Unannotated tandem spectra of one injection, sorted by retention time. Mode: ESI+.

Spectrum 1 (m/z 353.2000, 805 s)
# tall (over 50%)
202.1097,289.0916,307.1001
# medium (15 to 50%)
123.1197,143.0955,145.0504,184.1341,216.1229,243.1514,245.1440,256.8307,284.1859,284.6872,307.0467,335.1281,335.1477,346.1309,353.1947
# short (up to 15%)
227.1404,315.1678,324.2225,345.2386

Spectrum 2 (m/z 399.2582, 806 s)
# tall (over 50%)
89.0614,117.0923,133.0868,161.1182,177.1094,284.1781,399.2641
# medium (15 to 50%)
73.0677,123.1164,143.0960,145.0558,202.0999,202.1146,203.1112,216.1226,340.0500,381.1224
# short (up to 15%)
221.1398,284.6940,286.1981,341.2439,355.2180

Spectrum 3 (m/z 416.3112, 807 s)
# tall (over 50%)
399.2608
# medium (15 to 50%)
117.0918,133.0863,161.1176
# short (up to 15%)
73.0664,89.0615,177.1133,202.1063,205.1456,216.1244,221.1400,355.2347

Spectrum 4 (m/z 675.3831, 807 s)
# tall (over 50%)
89.0606,133.0856,657.3408
# medium (15 to 50%)
99.0421,111.0495,155.0702,155.0848,173.0869,175.0912,177.1090,177.1183,195.1080,195.1277,199.0961,243.1346,284.1931,325.7181,370.2106,567.3754,631.3330
# short (up to 15%)
239.1446,375.1990

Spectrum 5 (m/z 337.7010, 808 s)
# tall (over 50%)
123.1155,202.1074
# medium (15 to 50%)
81.0726,89.0590,133.0881,143.0953,145.0490,168.1311,177.1145,203.1068,227.1491,243.1408,245.1513,284.1703,284.1990,286.1564,302.1958,324.2225
# short (up to 15%)
156.1067,184.1336,258.1862,284.1507

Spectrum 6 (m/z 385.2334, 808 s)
# tall (over 50%)
123.1177,202.1069
# medium (15 to 50%)
143.0968,145.0500,147.0698,159.0650,190.1249,203.1126,215.1172,216.1215,246.1560,250.1553,265.1675,281.0489,284.1840,284.8551,285.1865,298.0498,385.2287
# short (up to 15%)
245.1527,346.1501,351.2212

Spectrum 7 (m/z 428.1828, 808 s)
# tall (over 50%)
235.1090
# medium (15 to 50%)
202.1090,228.1259
# short (up to 15%)
120.0815,143.0963,166.0860,175.0909,203.1118,216.1214,263.1032,284.1866,284.9480,285.1815,285.1952,291.6976,302.2111,325.7220,346.1563,361.1566,384.7371

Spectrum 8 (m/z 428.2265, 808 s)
# tall (over 50%)
235.1101,428.2279
# medium (15 to 50%)
202.1073,228.1240
# short (up to 15%)
120.0838,123.1178,159.0642,166.0886,175.0864,184.1358,188.0955,203.1185,216.1238,217.0943,263.1008,284.1824,284.6871,285.1908,296.1324,302.1920,341.0606,347.1513

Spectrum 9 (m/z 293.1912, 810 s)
# tall (over 50%)
143.1060,202.1084
# medium (15 to 50%)
123.1180,137.0477,193.1400,243.1477
# short (up to 15%)
124.1176,125.0930,145.0496,151.0978,184.1340,189.9902,203.1066,216.1227,227.1388,245.1522,247.0654,275.1653,275.1948,284.1886,284.6894,285.1836

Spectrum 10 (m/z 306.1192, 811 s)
# tall (over 50%)
189.0739,289.0921
# medium (15 to 50%)
145.0493,202.1075
# short (up to 15%)
123.1159,143.0903,203.1106,206.1667,219.1809,245.1475,302.2041

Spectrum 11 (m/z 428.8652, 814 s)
# tall (over 50%)
341.0214
# medium (15 to 50%)
123.1178,184.1379,202.1059,223.0326,241.0344,245.1526,285.1859,329.1824,347.1500,383.0930,385.2646,411.1156,411.1391,425.8028
# short (up to 15%)
143.0972,162.0848,184.1676,216.1222,291.1876,411.2376,426.2781

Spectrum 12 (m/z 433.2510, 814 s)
# tall (over 50%)
433.2520
# medium (15 to 50%)
217.1260,218.1303
# short (up to 15%)
123.1171,124.1202,156.9768,158.9892,160.0741,161.0696,202.1044,216.1230,219.1301,227.0211,243.1375,244.0461,244.1439,245.0330,245.1491,284.6844,301.2105,396.9669,415.1260

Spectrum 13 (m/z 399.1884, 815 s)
# tall (over 50%)
399.1875
# medium (15 to 50%)
211.0909,381.1783
# short (up to 15%)
193.0736,229.0917

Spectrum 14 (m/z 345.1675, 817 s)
# tall (over 50%)
345.1646
# medium (15 to 50%)
89.0609,107.0274,133.0868,151.0524,177.1156,195.0767,202.1040
# short (up to 15%)
63.0030,123.1187,197.0791,202.1153,239.1091,239.1613,245.1422,257.1260,271.1161,297.2001,301.1430,304.0531,324.2228,328.2044

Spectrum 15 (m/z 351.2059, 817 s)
# tall (over 50%)
202.1066
# medium (15 to 50%)
123.1165,124.1216,143.0933,145.0493,149.1020,169.0994,215.1053,216.1216,227.1420,228.1242,232.1416,245.1566,246.1339,258.1298,284.1853,289.1754,324.2176,327.2369
# short (up to 15%)
81.0706,203.1042,250.1544

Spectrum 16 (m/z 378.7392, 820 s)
# tall (over 50%)
193.1392,378.7377
# medium (15 to 50%)
143.0940,202.1090,302.1942,328.6912,373.1983
# short (up to 15%)
123.1153,125.0959,145.0480,165.1124,172.1083,184.1343,227.1408,227.1593,245.1472,284.1891,308.6808,324.2242,345.2293,345.2491,355.2381

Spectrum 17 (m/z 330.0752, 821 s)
# tall (over 50%)
202.1068,330.0789
# medium (15 to 50%)
123.1190,143.0953,242.0296,243.0343,284.0446,284.1843,288.0658
# short (up to 15%)
145.0493,184.1366,196.0199,198.0372,224.0148,227.1376,243.1498,245.1504,256.1386,284.0762,285.1890,289.0522,302.2026

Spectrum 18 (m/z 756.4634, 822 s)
# tall (over 50%)
756.4626
# medium (15 to 50%)
385.2733,455.2761
# short (up to 15%)
166.1590,184.1693,202.1163,245.1520,285.1861,302.2018,373.2007,467.3282,485.2965,616.3529,656.3853,709.4360

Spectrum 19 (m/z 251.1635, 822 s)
# tall (over 50%)
139.0390,233.1364
# medium (15 to 50%)
121.0277,149.0249,163.0747,209.0764
# short (up to 15%)
75.0262,123.1199,129.0733,157.0979,169.1202,173.1342,177.0594,195.0985,202.1122,205.0107,205.1178,215.1387,223.1707,233.0632,233.1874,233.2000

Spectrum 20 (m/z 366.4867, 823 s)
# tall (over 50%)
202.1074,216.1255
# medium (15 to 50%)
123.1199,143.0941,193.1421,203.1125,227.1420,245.1485,250.1567,284.1840,285.1844,324.2275
# short (up to 15%)
81.0738,159.0661,184.1645,191.1245,243.1518,291.6778,298.1571,298.1785,302.1863,302.2093

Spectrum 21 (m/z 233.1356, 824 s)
# tall (over 50%)
233.1348
# medium (15 to 50%)
186.9942
# short (up to 15%)
75.0259,128.9508,129.0728,140.9868,141.9584,143.0044,145.9535,146.9743,157.1171,158.9747,171.9713,187.0314,187.0434,187.9953,192.0101,215.0244,215.0650,215.1058,215.1281,215.1663

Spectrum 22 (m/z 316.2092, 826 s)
# tall (over 50%)
202.1119
# medium (15 to 50%)
123.1187,143.0924,145.0496
# short (up to 15%)
81.0725,120.0530,146.0568,154.0854,162.0763,165.0749,165.0831,184.1379,203.1072,216.1158,216.1307,227.1411,228.1296,243.1569,245.1459,284.1800,298.2047,299.1550

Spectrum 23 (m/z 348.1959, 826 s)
# tall (over 50%)
348.1945
# medium (15 to 50%)
120.0568,202.1053
# short (up to 15%)
123.1176,133.0882,143.0970,145.0529,162.0781,184.1255,190.1300,202.1320,203.1092,216.1200,228.1185,228.1462,245.1460,250.1570,251.1590,260.0332,284.1738,324.2035,327.2246

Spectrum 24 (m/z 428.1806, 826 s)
# tall (over 50%)
235.1091
# medium (15 to 50%)
143.0933,202.1064,263.1042,285.1901
# short (up to 15%)
120.0828,123.1174,203.1131,215.1215,216.1164,218.0798,245.1406,284.1855,284.6846,302.1968,326.2249,327.2405,346.1546,385.2351,387.1924,410.1642,428.1753

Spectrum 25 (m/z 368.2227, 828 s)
# tall (over 50%)
202.1066
# medium (15 to 50%)
123.1158,184.1333,203.1082,216.1196,228.1197,234.1818,245.1485,284.1871,284.6878,285.1826,302.1968,322.0846,324.2097,345.2497
# short (up to 15%)
81.0703,143.0933,145.0506,216.1310,346.2374,350.0623,350.2387

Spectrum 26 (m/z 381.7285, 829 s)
# tall (over 50%)
202.1062,216.1232,310.1865
# medium (15 to 50%)
123.1170,143.0939,159.0638,188.1079,203.1102,217.1314,238.8082,245.1472,262.1682,325.2323,346.1475,347.1584,360.1706,373.2074
# short (up to 15%)
144.0780,145.0500,190.7928,227.1432,324.2185

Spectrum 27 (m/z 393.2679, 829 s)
# tall (over 50%)
202.1086
# medium (15 to 50%)
123.1175,143.0949,145.0521,184.1324,199.0894,216.1252,284.6839,285.1984,346.1538,384.7325
# short (up to 15%)
133.0827,133.0935,203.1100,243.1474,245.1525,284.1802,293.1833,324.2200,329.1000,347.1344,375.2580

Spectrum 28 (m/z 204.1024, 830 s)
# tall (over 50%)
158.9739,204.1002
# medium (15 to 50%)
111.0439,145.9641,158.0009
# short (up to 15%)
94.0683,102.9484,114.9824,130.0031,130.9426,130.9798,157.9628,158.0343,158.0444,162.9689,176.9834,186.0861,188.9845

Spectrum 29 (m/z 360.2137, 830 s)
# tall (over 50%)
202.1069
# medium (15 to 50%)
123.1180,133.0862,143.0932,145.0487,145.0623,146.0606,159.0629,216.1167,245.1458,254.8907,260.1251,272.2663,284.1892,300.1352,302.2176,324.0926,324.2133,351.2203,354.2118
# short (up to 15%)
85.0652,228.1289

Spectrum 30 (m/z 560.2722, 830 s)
# tall (over 50%)
346.1520,560.2684
# medium (15 to 50%)
216.1238
# short (up to 15%)
123.1178,145.0473,306.1245,428.2433

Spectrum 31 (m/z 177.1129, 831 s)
# tall (over 50%)
89.0627
# medium (15 to 50%)
61.0319

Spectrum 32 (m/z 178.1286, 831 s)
# tall (over 50%)
178.1312
# medium (15 to 50%)
89.0605,90.0646
# short (up to 15%)
59.0521,61.0308,62.0351,131.9482,132.0865,150.0270,160.1208

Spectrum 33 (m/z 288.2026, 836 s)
# tall (over 50%)
288.2021
# short (up to 15%)
102.0910,123.1187,130.0638,131.0670,132.0746,145.0505,156.1380,175.1197,195.9443,202.1041,203.1144,216.1198,227.1446,228.1707,231.8080,243.1488,245.1438,247.1362,247.1558,252.1672,271.1937

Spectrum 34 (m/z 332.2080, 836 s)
# tall (over 50%)
123.1166,332.2057
# medium (15 to 50%)
200.1641,202.1102,227.1868,255.1642,271.2148
# short (up to 15%)
81.0705,88.0787,89.0807,115.0403,130.0601,133.0464,143.0936,145.0488,184.1379,216.1247,243.1510,271.1995,314.2410,314.2679,315.2417

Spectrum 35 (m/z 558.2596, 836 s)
# tall (over 50%)
303.2012,445.1888
# medium (15 to 50%)
86.0981,173.0908,190.1116,215.1152,228.1685,328.1951,328.2039
# short (up to 15%)
131.1171,215.1398,216.1060,216.1241,253.1753,254.1550,285.2042,329.1927,333.1131,408.1436,408.1636,452.2022,483.2025

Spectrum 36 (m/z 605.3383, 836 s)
# tall (over 50%)
567.3669
# medium (15 to 50%)
569.3694
# short (up to 15%)
485.2868

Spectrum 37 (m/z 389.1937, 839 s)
# tall (over 50%)
151.0536,389.1984
# medium (15 to 50%)
89.0623,107.0270,133.0920,177.1124,184.1399,195.0790,202.1104,223.0668,239.1058,243.1449,281.0548,284.1979,285.1787,302.2034,356.0739
# short (up to 15%)
123.1138,267.9930,301.1362,324.2189,335.2450

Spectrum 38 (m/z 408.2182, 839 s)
# tall (over 50%)
391.1895
# medium (15 to 50%)
109.0260,133.0868,153.0497,177.1062,197.0775,303.1526
# short (up to 15%)
89.0641,123.1156,145.0444,202.1091,216.1330,241.1027,284.1819,284.6965,316.1243,334.6885,347.1609,391.1596,391.2339,391.2548,408.2205

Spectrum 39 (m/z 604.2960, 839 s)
# tall (over 50%)
568.3665
# medium (15 to 50%)
390.1771,604.2973
# short (up to 15%)
189.0759,216.1223,350.1507,360.1655,390.2003

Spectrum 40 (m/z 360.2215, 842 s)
# tall (over 50%)
202.1088
# medium (15 to 50%)
123.1167,143.0943,145.0519,216.1218,243.1534,245.1521,250.1516,259.1758,260.1742,324.2182,328.6928,360.2178
# short (up to 15%)
184.1329,190.1259,213.8892,227.1457,228.1315,272.2675,285.1862,306.7009,325.2238

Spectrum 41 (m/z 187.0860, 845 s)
# tall (over 50%)
187.0864
# medium (15 to 50%)
128.9515,141.9585
# short (up to 15%)
97.9675,98.9758,101.9646,113.9630,116.9525,117.9612,130.9443,131.9508,140.9876,141.0536,142.9991,143.0518,145.9553,155.1016,157.9526,158.9705,159.9692,171.0855,171.9673

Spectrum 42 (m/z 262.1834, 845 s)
# tall (over 50%)
227.1287
# medium (15 to 50%)
127.0776,185.1198,244.0978,245.1458
# short (up to 15%)
99.0803,123.1176,124.1081,139.1144,158.9735,171.1030,198.1005,200.2014,201.1367,202.1032,202.1144,204.0067,209.1189,213.1509,216.1182,221.1524,253.0642

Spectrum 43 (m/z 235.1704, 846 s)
# tall (over 50%)
235.1681
# medium (15 to 50%)
217.1944
# short (up to 15%)
86.0638,109.0960,123.0464,123.1143,147.0812,151.0516,160.9859,161.0907,175.1482,177.1680,179.1067,179.1233,188.9983,189.0104,189.0492,189.9815,191.1891,217.0557,217.2096,219.9912

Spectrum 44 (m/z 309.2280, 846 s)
# tall (over 50%)
59.0515,117.0911,202.1075,221.1605,291.1948
# medium (15 to 50%)
123.1146,143.0987,165.0891,175.1337,183.1150,193.1407,193.1674,216.1162,233.1868,272.8855,273.1852,291.1206,291.2118,302.1962
# short (up to 15%)
81.0694,243.1497,284.6865

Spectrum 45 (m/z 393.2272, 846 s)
# tall (over 50%)
202.1102,216.1235,346.1480,347.1708,393.2280
# medium (15 to 50%)
123.1174,143.0950,145.0513,159.0635,190.1274,203.1128,243.1460,245.1465,250.1581,360.1764
# short (up to 15%)
193.1421,227.1384,315.1656,315.6659,345.2320,371.1936,375.1591

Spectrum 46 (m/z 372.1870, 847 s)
# tall (over 50%)
356.0709
# medium (15 to 50%)
267.0015,267.9987
# short (up to 15%)
73.0489

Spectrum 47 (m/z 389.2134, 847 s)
# tall (over 50%)
372.1936
# medium (15 to 50%)
133.0872,177.1176,178.0686,202.1076,222.1033,238.1766,389.2137
# short (up to 15%)
89.0615,90.0196,123.1196,143.0912,159.0684,181.1375,211.0577,222.0884,223.0656,239.1449,266.1373,297.0880,356.0647,356.0866

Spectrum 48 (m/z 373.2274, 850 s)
# tall (over 50%)
357.0695
# medium (15 to 50%)
268.9963
# short (up to 15%)
73.0486,202.1107,267.0002,267.9979,268.9728,283.0430,287.0020,298.1750

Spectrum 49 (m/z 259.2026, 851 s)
# tall (over 50%)
188.1647,189.1269,259.1993
# medium (15 to 50%)
157.1341,175.1118,185.1240,241.0910
# short (up to 15%)
86.0940,86.1004,143.0921,147.1184,162.0890,171.0509,177.0793,203.1568,213.0286,213.0681,213.0998,223.1058,241.0668,241.1317,241.1434

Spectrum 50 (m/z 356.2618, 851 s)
# tall (over 50%)
202.1067
# medium (15 to 50%)
123.1157,133.0852,143.0946,145.0497,147.1024,193.1385,205.1392,216.1183,245.1549,266.9992,267.9942,283.1747,284.1817,285.1816,297.0731,339.2424
# short (up to 15%)
228.1170,250.1523,324.2259,326.2303,339.2245

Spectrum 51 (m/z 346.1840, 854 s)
# tall (over 50%)
346.1856
# medium (15 to 50%)
120.0571,123.1192,156.1410,188.1672,202.1056,227.1687,311.1892
# short (up to 15%)
100.0752,143.0952,143.1126,159.0798,168.1418,183.1055,228.1271,260.1092,284.1808,302.1563,302.1894,305.0781,328.1833,330.1902

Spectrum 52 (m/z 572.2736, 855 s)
# tall (over 50%)
490.1892,572.2767
# medium (15 to 50%)
490.2106
# short (up to 15%)
227.1774,516.1987

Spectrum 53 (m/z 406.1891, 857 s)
# tall (over 50%)
206.0824
# medium (15 to 50%)
224.0908
# short (up to 15%)
143.0940,145.0476,159.0617,202.1124,205.0487,224.1053,227.1771,228.1720,228.1851,245.1579,250.1571,260.1183,264.1506,299.1815,308.1446,324.2115

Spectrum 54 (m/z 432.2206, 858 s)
# tall (over 50%)
202.1113,284.1885,391.7260,414.1795,414.2061
# medium (15 to 50%)
156.1370,156.1460,270.0307,291.1825,326.1171,332.7195,391.7448,402.2100
# short (up to 15%)
123.1217,143.0938,193.1363,381.2453

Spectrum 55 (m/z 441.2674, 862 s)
# tall (over 50%)
202.1072,284.1902,284.6899,423.3179
# medium (15 to 50%)
89.0611,123.1274,133.0858,143.0947,184.1387,193.1407,216.1210,229.1598,285.1856,318.2259,324.2273,327.2207,334.7309,371.2116,393.2102,395.3105,398.2417,423.2265

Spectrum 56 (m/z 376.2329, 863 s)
# tall (over 50%)
376.2336
# medium (15 to 50%)
202.1086,236.1140
# short (up to 15%)
102.0920,123.1165,143.0943,145.0529,159.0682,184.1352,193.1391,216.1239,222.0779,243.1474,250.1549,258.1650,270.9826,284.1891,284.6867,285.1892,302.1915,324.2190,360.0627

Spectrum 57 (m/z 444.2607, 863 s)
# tall (over 50%)
444.2593
# medium (15 to 50%)
216.1252,230.1393
# short (up to 15%)
123.1178,159.0668,173.0788,176.0918,202.1055,256.1511,298.1991,298.2157,312.2206

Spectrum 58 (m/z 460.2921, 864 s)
# tall (over 50%)
460.2903
# medium (15 to 50%)
201.1119,215.1289
# short (up to 15%)
123.1172,143.0965,177.1008,184.1340,202.1069,216.1220,216.1411,221.0828,245.1518,263.1349,270.0271,282.0500,284.1876,285.1773,317.8801,326.0971,384.7325,426.2767,454.2139

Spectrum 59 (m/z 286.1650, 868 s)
# tall (over 50%)
286.1674
# medium (15 to 50%)
123.1180,168.1375,227.1765,228.1758
# short (up to 15%)
86.0625,112.0754,143.0953,155.0901,184.1324,198.1300,202.0985,202.1124,216.1229,226.0639,226.0766,228.1358,245.1640,280.1372,280.1526

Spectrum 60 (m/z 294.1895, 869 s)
# tall (over 50%)
259.1531
# medium (15 to 50%)
215.1269
# short (up to 15%)
158.9727,171.1019,188.0143,202.1093,277.1637,280.1317

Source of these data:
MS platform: TripleTOF 5600
This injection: method: TripleTOF 5600+ positive, Phenyl-Hexyl nanoLC; material: culture medium; treatment: 5.13 M NaCl; run type: medium control
Project: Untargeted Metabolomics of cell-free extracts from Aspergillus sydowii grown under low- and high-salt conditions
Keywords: untargeted metabolomics, exometabolome, aspergillus
